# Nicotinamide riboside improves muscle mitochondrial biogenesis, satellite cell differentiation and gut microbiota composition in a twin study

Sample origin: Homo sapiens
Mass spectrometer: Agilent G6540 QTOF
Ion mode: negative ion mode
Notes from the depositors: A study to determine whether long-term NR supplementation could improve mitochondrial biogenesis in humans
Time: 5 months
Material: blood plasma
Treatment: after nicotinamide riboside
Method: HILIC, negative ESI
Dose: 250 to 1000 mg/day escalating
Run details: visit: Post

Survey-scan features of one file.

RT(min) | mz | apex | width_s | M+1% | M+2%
12.06 | 733.003 | 1.2e3 | 41 | - | -
12.06 | 749.001 | 1.1e3 | 45 | - | -
12.06 | 352.993 | 9.7e2 | 6 | - | -
12.06 | 312.989 | 8.5e2 | 8 | - | -
12.07 | 366.997 | 1.2e3 | 5 | - | -
12.07 | 354.999 | 1.1e3 | 4 | - | -
12.07 | 292.988 | 1.1e3 | 21 | - | -
12.07 | 861.006 | 8.2e2 | 8 | - | -
12.08 | 666.998 | 1.1e3 | 20 | - | -
12.08 | 290.996 | 9.7e2 | 17 | - | -
12.08 | 995.014 | 8.2e2 | 20 | - | -
12.09 | 765.007 | 9.6e2 | 23 | - | -
12.09 | 304.995 | 9.3e2 | 7 | - | -
12.09 | 859.007 | 9.3e2 | 18 | - | -
12.09 | 881.012 | 9.1e2 | 12 | - | -
12.09 | 785.000 | 9.0e2 | 45 | - | -
12.09 | 250.990 | 8.3e2 | 9 | - | -
12.10 | 855.005 | 1.1e3 | 47 | - | -
12.10 | 280.985 | 9.9e2 | 9 | - | -
12.10 | 412.992 | 9.9e2 | 10 | - | -
12.11 | 340.996 | 1.3e3 | 6 | - | -
12.11 | 428.994 | 1.2e3 | 15 | - | -
12.11 | 274.994 | 1.0e3 | 16 | - | -
12.11 | 572.990 | 1.0e3 | 5 | - | -
12.11 | 813.009 | 9.6e2 | 12 | - | -
12.11 | 821.012 | 9.3e2 | 11 | - | -
12.11 | 286.986 | 9.0e2 | 7 | - | -
12.11 | 238.996 | 8.8e2 | 29 | - | -
12.12 | 296.996 | 1.3e3 | 12 | - | -
12.12 | 402.993 | 1.1e3 | 7 | - | -
12.13 | 497.002 | 1.0e3 | 10 | - | -
12.13 | 328.992 | 9.2e2 | 9 | - | -
12.13 | 272.996 | 9.1e2 | 11 | - | -
12.13 | 829.008 | 8.9e2 | 26 | - | -
12.13 | 925.007 | 8.3e2 | 40 | - | -
12.14 | 322.992 | 1.1e3 | 9 | - | -
12.14 | 510.997 | 1.1e3 | 39 | - | -
12.14 | 574.998 | 1.1e3 | 13 | - | -
12.14 | 753.004 | 1.0e3 | 45 | - | -
12.14 | 240.990 | 9.7e2 | 13 | - | -
12.14 | 763.009 | 9.4e2 | 3 | - | -
12.14 | 386.995 | 9.4e2 | 7 | - | -
12.14 | 775.006 | 9.2e2 | 6 | - | -
12.14 | 843.007 | 8.8e2 | 20 | - | -
12.14 | 849.011 | 8.6e2 | 6 | - | -
12.15 | 354.994 | 1.1e3 | 6 | - | -
12.15 | 639.004 | 1.1e3 | 10 | - | -
12.15 | 556.997 | 1.0e3 | 25 | - | -
12.16 | 424.992 | 1.3e3 | 17 | - | -
12.16 | 697.003 | 1.2e3 | 53 | - | -
12.16 | 677.007 | 1.2e3 | 13 | - | -
12.16 | 819.005 | 1.1e3 | 50 | - | -
12.16 | 815.009 | 9.3e2 | 17 | - | -
12.16 | 939.012 | 8.5e2 | 23 | - | -
12.17 | 542.998 | 1.3e3 | 31 | - | -
12.17 | 481.000 | 1.2e3 | 4 | - | -
12.17 | 711.001 | 1.1e3 | 84 | - | -
12.17 | 274.990 | 9.7e2 | 5 | - | -
12.17 | 312.994 | 8.6e2 | 9 | - | -
12.17 | 328.997 | 8.0e2 | 3 | - | -
12.18 | 444.997 | 1.2e3 | 20 | - | -
12.18 | 304.998 | 1.1e3 | 9 | - | -
12.18 | 342.992 | 1.1e3 | 10 | - | -
12.18 | 845.005 | 9.2e2 | 9 | - | -
12.18 | 296.994 | 8.9e2 | 4 | - | -
12.18 | 282.994 | 8.9e2 | 6 | - | -
12.18 | 877.008 | 8.8e2 | 35 | - | -
12.18 | 280.991 | 8.2e2 | 4 | - | -
12.19 | 557.002 | 1.2e3 | 14 | - | -
12.19 | 791.003 | 1.1e3 | 68 | - | -
12.19 | 316.990 | 1.1e3 | 15 | - | -
12.19 | 781.004 | 1.1e3 | 91 | - | -
12.19 | 730.997 | 9.7e2 | 10 | - | -
12.19 | 256.985 | 9.3e2 | 9 | - | -
12.19 | 119.036 | 8.4e2 | 18 | - | -
12.19 | 871.016 | 8.3e2 | 21 | - | -
12.19 | 953.002 | 7.9e2 | 15 | - | -
12.20 | 624.996 | 1.1e3 | 10 | - | -
12.20 | 236.979 | 1.1e3 | 4 | - | -
12.20 | 645.001 | 1.0e3 | 7 | - | -
12.20 | 628.996 | 9.6e2 | 15 | - | -
12.20 | 657.003 | 9.0e2 | 7 | - | -
12.20 | 783.000 | 8.9e2 | 15 | - | -
12.21 | 366.994 | 1.2e3 | 8 | - | -
12.22 | 597.008 | 1.0e3 | 6 | - | -
12.22 | 348.994 | 1.0e3 | 23 | - | -
12.22 | 282.997 | 9.5e2 | 5 | - | -
12.22 | 1009.012 | 8.8e2 | 20 | 47 | 93
12.22 | 848.995 | 8.0e2 | 15 | - | -
12.23 | 412.998 | 1.1e3 | 13 | - | -
12.23 | 721.002 | 1.1e3 | 30 | - | -
12.23 | 328.992 | 1.0e3 | 6 | - | -
12.23 | 933.024 | 9.2e2 | 7 | - | -
12.23 | 893.003 | 9.1e2 | 20 | - | -
12.23 | 805.005 | 9.1e2 | 24 | 49 | -
12.23 | 223.002 | 8.4e2 | 15 | - | -
12.24 | 642.997 | 1.1e3 | 8 | - | -
12.24 | 799.012 | 9.8e2 | 6 | - | -
12.24 | 494.995 | 9.8e2 | 10 | - | -
12.24 | 713.010 | 9.4e2 | 6 | - | -
